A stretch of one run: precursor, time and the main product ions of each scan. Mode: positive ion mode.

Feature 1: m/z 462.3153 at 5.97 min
{"peaks": [[238.058,1],[333.155,1],[350.185,10],[351.187,2],[352.201,1],[459.305,1],[459.352,1],[460.304,1],[462.315,100]]}

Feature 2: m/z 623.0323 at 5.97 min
{"peaks": [[289.932,7],[331.945,8],[351.951,6],[393.964,21],[413.972,13],[415.967,14],[455.983,19],[457.980,5],[475.990,17],[477.986,38],[540.004,94],[541.006,9],[558.015,31],[623.032,100]]}

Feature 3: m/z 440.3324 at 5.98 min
{"peaks": [[109.038,15],[135.021,3],[137.035,6],[152.048,70],[153.033,11],[153.050,8],[154.064,8],[180.046,100],[181.030,22],[182.061,8],[311.284,12],[437.190,4],[438.193,5]]}

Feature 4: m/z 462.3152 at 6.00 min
{"peaks": [[238.054,1],[333.160,1],[350.185,14],[351.190,2],[352.200,1],[459.302,2],[460.307,1],[462.315,100]]}

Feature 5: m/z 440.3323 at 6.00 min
{"peaks": [[109.037,12],[137.035,6],[140.047,4],[152.048,94],[153.032,11],[153.052,11],[154.066,4],[180.046,100],[181.030,33],[182.037,3],[182.060,9],[183.045,9],[311.285,30],[438.189,5]]}

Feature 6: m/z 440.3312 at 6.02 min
{"peaks": [[81.040,7],[109.037,30],[110.040,5],[125.034,5],[152.049,91],[153.033,11],[154.063,16],[168.043,5],[180.045,100],[181.030,34],[182.035,7],[182.059,10],[311.282,33],[438.193,13]]}

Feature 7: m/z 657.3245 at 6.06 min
{"peaks": [[105.006,21],[106.010,4],[211.061,8],[283.254,4],[311.285,3],[483.234,8],[601.260,7],[640.326,4],[641.331,4],[657.325,100]]}

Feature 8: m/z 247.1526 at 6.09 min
{"peaks": [[98.031,8],[107.035,5],[120.055,11],[124.061,100],[125.070,6],[148.065,30],[165.093,14]]}

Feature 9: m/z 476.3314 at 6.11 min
{"peaks": [[105.006,4],[251.034,2],[347.178,2],[350.185,5],[351.189,2],[363.162,2],[364.204,5],[365.209,4],[473.301,3],[476.330,100]]}

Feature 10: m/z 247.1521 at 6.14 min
{"peaks": [[107.032,6],[120.054,14],[124.062,100],[125.061,5],[148.065,19],[154.050,8],[165.089,9],[189.096,5]]}

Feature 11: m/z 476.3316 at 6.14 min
{"peaks": [[350.190,7],[364.199,7],[473.365,4],[474.361,4],[476.330,100]]}

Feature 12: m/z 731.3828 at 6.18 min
{"peaks": [[194.984,1],[195.065,1],[211.062,2],[511.195,1],[520.299,6],[521.301,2],[522.302,1],[537.299,1],[675.318,3],[676.325,1],[714.380,6],[715.384,2],[716.385,2],[731.382,100]]}

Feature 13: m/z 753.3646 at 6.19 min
{"peaks": [[558.275,2],[559.280,1],[753.365,100]]}

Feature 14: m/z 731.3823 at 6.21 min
{"peaks": [[194.983,1],[195.066,2],[211.062,2],[520.298,6],[521.303,3],[537.301,1],[567.257,1],[658.315,1],[675.319,4],[676.320,2],[714.377,7],[715.384,3],[716.381,2],[731.382,100]]}

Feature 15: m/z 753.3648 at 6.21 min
{"peaks": [[558.276,2],[559.280,1],[753.364,100]]}

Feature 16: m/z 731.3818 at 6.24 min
{"peaks": [[194.985,2],[195.065,1],[211.062,2],[520.298,8],[521.300,2],[522.302,1],[537.303,1],[567.258,1],[675.319,4],[676.324,1],[714.380,8],[715.381,4],[716.386,2],[731.382,100]]}

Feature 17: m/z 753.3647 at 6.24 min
{"peaks": [[184.052,1],[216.048,1],[409.283,1],[558.273,2],[559.269,1],[580.544,1],[736.359,1],[751.431,1],[753.365,100]]}

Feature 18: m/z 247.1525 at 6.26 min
{"peaks": [[83.029,4],[107.034,8],[120.053,7],[124.061,100],[125.064,7],[148.064,24],[154.052,9],[165.092,13]]}

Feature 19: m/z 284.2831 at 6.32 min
{"peaks": [[69.035,1],[74.026,1],[81.037,1],[85.035,1],[88.046,10],[95.057,2],[102.063,9],[116.083,2],[130.098,2],[144.113,1],[172.149,1],[186.174,2],[200.182,2],[284.283,100]]}

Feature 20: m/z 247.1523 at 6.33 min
{"peaks": [[83.027,5],[107.033,9],[120.057,5],[124.061,100],[125.066,7],[148.066,35],[149.067,5],[154.051,5],[165.092,11],[189.095,5]]}

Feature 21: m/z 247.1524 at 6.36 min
{"peaks": [[83.029,14],[98.032,5],[107.032,12],[120.056,7],[124.062,100],[148.064,33],[153.044,4],[154.053,6],[165.092,10]]}

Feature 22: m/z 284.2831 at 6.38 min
{"peaks": [[88.046,5],[102.063,11],[109.073,4],[284.282,100]]}

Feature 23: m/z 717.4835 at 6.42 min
{"peaks": [[194.985,100],[523.469,17],[524.475,9],[545.456,4]]}

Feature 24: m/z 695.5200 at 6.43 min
{"peaks": [[232.079,14],[260.079,32],[262.096,22],[277.105,36],[278.093,20],[288.075,15],[299.244,16],[305.103,100],[306.087,81],[307.089,18],[311.284,28],[324.095,24],[523.468,83],[524.473,38]]}

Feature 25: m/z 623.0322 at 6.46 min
{"peaks": [[289.932,8],[331.945,13],[351.951,9],[393.965,23],[413.972,16],[415.967,13],[455.983,20],[457.978,6],[475.990,24],[477.986,38],[540.005,100],[541.006,10],[558.017,32],[623.032,99]]}

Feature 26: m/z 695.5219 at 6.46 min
{"peaks": [[232.084,17],[260.079,44],[262.094,30],[277.105,37],[278.090,20],[288.074,22],[299.247,13],[305.103,83],[306.087,73],[307.086,19],[311.284,21],[324.098,11],[523.468,100],[524.474,38]]}

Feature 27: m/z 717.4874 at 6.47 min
{"peaks": [[194.984,100],[475.238,4],[523.468,17],[524.470,7],[545.452,5],[546.455,4],[605.379,5]]}

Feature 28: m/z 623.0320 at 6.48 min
{"peaks": [[289.932,8],[331.945,13],[351.951,9],[393.964,21],[413.971,15],[415.967,14],[455.984,19],[457.980,7],[475.992,20],[477.986,38],[540.004,100],[541.007,10],[558.015,31],[623.032,95]]}

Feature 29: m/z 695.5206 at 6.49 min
{"peaks": [[232.082,16],[260.077,49],[262.093,33],[277.106,24],[278.091,26],[288.074,23],[299.247,17],[305.102,82],[306.086,95],[307.091,27],[311.283,36],[324.096,17],[523.470,100],[524.472,45]]}

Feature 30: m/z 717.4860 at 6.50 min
{"peaks": [[176.973,3],[194.985,100],[523.473,13],[524.476,7],[525.483,3],[545.452,6],[605.380,3]]}

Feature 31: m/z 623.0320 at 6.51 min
{"peaks": [[289.931,6],[331.945,11],[351.951,9],[393.964,21],[413.971,15],[415.967,14],[455.984,19],[457.978,6],[475.990,20],[477.986,39],[540.004,100],[541.007,10],[558.014,33],[623.032,91]]}

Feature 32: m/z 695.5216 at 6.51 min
{"peaks": [[260.079,32],[262.093,37],[277.107,16],[278.092,22],[288.075,28],[299.248,11],[305.104,43],[306.087,100],[307.091,20],[311.284,23],[324.098,14],[436.232,10],[523.469,75],[524.474,28]]}

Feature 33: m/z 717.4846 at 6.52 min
{"peaks": [[194.985,100],[195.986,4],[523.469,19],[524.471,7],[605.373,5]]}

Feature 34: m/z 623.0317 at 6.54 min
{"peaks": [[289.932,6],[331.944,10],[351.952,9],[393.963,21],[413.970,15],[415.967,12],[455.983,20],[457.980,7],[475.989,24],[477.985,35],[540.004,99],[541.007,11],[558.015,34],[623.032,100]]}

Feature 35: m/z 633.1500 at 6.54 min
{"peaks": [[223.047,2],[225.031,2],[225.045,2],[227.026,1],[286.001,1],[286.994,2],[299.054,2],[301.047,2],[355.062,1],[356.062,3],[357.059,7],[358.056,1],[431.087,1],[633.151,100]]}

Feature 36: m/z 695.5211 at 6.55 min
{"peaks": [[260.079,35],[262.095,27],[277.106,10],[278.089,22],[288.075,30],[299.248,7],[305.103,28],[306.086,100],[307.089,22],[311.284,21],[324.098,15],[436.230,14],[523.471,74],[524.473,25]]}

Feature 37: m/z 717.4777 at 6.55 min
{"peaks": [[194.985,100],[523.470,23],[524.471,6],[545.451,5],[605.375,5]]}

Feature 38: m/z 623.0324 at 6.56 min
{"peaks": [[289.931,9],[331.945,9],[351.951,8],[393.964,22],[413.971,15],[415.967,14],[455.983,19],[457.980,6],[475.990,21],[477.986,37],[540.004,94],[541.007,9],[558.015,32],[623.031,100]]}

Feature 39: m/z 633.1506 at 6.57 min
{"peaks": [[223.047,3],[225.041,2],[226.030,1],[227.025,2],[284.994,2],[299.058,1],[301.050,2],[355.061,3],[356.062,3],[357.059,6],[358.057,3],[361.016,2],[373.087,1],[633.150,100]]}

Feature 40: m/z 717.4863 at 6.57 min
{"peaks": [[194.985,100],[195.985,3],[523.469,18],[524.476,5],[545.449,5]]}

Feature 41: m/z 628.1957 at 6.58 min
{"peaks": [[223.047,65],[224.049,12],[225.030,18],[266.986,18],[284.997,56],[285.995,14],[299.050,61],[355.061,100],[356.061,42],[357.061,23],[359.020,39],[360.021,14],[371.095,19],[625.038,16]]}

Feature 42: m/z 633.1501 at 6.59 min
{"peaks": [[194.987,3],[223.048,5],[225.036,3],[226.025,2],[226.937,2],[286.996,2],[299.053,3],[300.052,2],[301.051,3],[355.063,7],[356.063,3],[357.058,6],[359.017,2],[633.150,100]]}

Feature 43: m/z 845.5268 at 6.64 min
{"peaks": [[843.570,4],[845.526,100]]}

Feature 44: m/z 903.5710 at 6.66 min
{"peaks": [[523.476,8],[739.454,3],[901.563,3],[903.570,100]]}

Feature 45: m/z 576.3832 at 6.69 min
{"peaks": [[166.068,3],[573.049,3],[573.393,4],[576.383,100]]}

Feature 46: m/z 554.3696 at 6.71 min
{"peaks": [[83.054,5],[123.015,4],[183.129,5],[229.138,6],[326.199,7],[543.780,5],[551.503,17],[551.628,17],[552.278,22],[552.354,5],[552.502,7],[552.603,11],[552.782,15],[554.369,100]]}

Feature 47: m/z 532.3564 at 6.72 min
{"peaks": [[171.041,7],[184.868,6],[229.138,8],[284.256,5],[473.318,6],[495.298,25],[530.415,5],[532.356,100]]}

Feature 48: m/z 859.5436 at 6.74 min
{"peaks": [[400.347,1],[571.304,1],[859.542,100]]}

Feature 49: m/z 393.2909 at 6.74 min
{"peaks": [[149.000,100],[150.010,8],[167.015,6],[177.066,5],[184.871,6],[209.064,7],[374.186,8],[391.276,20],[393.291,22]]}

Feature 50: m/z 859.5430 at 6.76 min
{"peaks": [[177.090,1],[373.248,1],[400.351,1],[856.585,1],[859.542,100]]}

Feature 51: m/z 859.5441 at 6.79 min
{"peaks": [[857.197,1],[859.544,100]]}

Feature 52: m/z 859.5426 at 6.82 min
{"peaks": [[857.206,1],[859.544,100]]}

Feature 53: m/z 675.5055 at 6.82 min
{"peaks": [[97.071,12],[109.003,13],[109.074,16],[123.091,12],[145.026,26],[211.188,25],[303.294,32],[321.306,21],[338.333,100],[339.338,24],[355.237,29],[356.241,21],[369.258,14],[552.431,12]]}

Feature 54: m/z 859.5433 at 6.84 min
{"peaks": [[557.285,1],[586.997,1],[632.452,2],[856.520,1],[857.193,2],[859.542,100]]}

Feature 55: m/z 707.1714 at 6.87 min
{"peaks": [[194.983,7],[286.992,3],[299.050,4],[301.051,3],[355.060,4],[356.064,3],[357.057,8],[358.062,3],[359.020,3],[361.020,4],[537.484,7],[704.515,5],[705.512,4],[707.169,100]]}

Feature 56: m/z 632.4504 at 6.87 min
{"peaks": [[508.397,3],[520.323,8],[521.321,5],[522.336,5],[533.425,2],[630.428,4],[632.448,100]]}

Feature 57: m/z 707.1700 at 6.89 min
{"peaks": [[194.983,2],[223.046,2],[225.045,2],[284.996,2],[299.052,2],[300.049,2],[301.050,2],[355.061,4],[356.062,3],[357.060,6],[360.021,2],[361.018,3],[537.487,3],[707.171,100]]}

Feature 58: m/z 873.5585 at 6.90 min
{"peaks": [[646.471,1],[711.505,1],[873.558,100]]}

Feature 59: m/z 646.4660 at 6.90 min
{"peaks": [[194.985,3],[422.214,1],[517.318,1],[524.478,1],[534.340,9],[535.340,2],[545.460,1],[546.453,1],[643.475,2],[643.544,1],[644.447,1],[646.466,100]]}

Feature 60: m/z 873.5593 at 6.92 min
{"peaks": [[873.559,100]]}

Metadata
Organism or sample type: Micrococcus sp.
Instrument: impact HD
Material: culture extract of skin isolate
Medium: TSB
Setting: human skin isolate
Extract: SPE HLB, 100% MeOH elution
Study: Human Skin Microbiome Isolates
Keywords: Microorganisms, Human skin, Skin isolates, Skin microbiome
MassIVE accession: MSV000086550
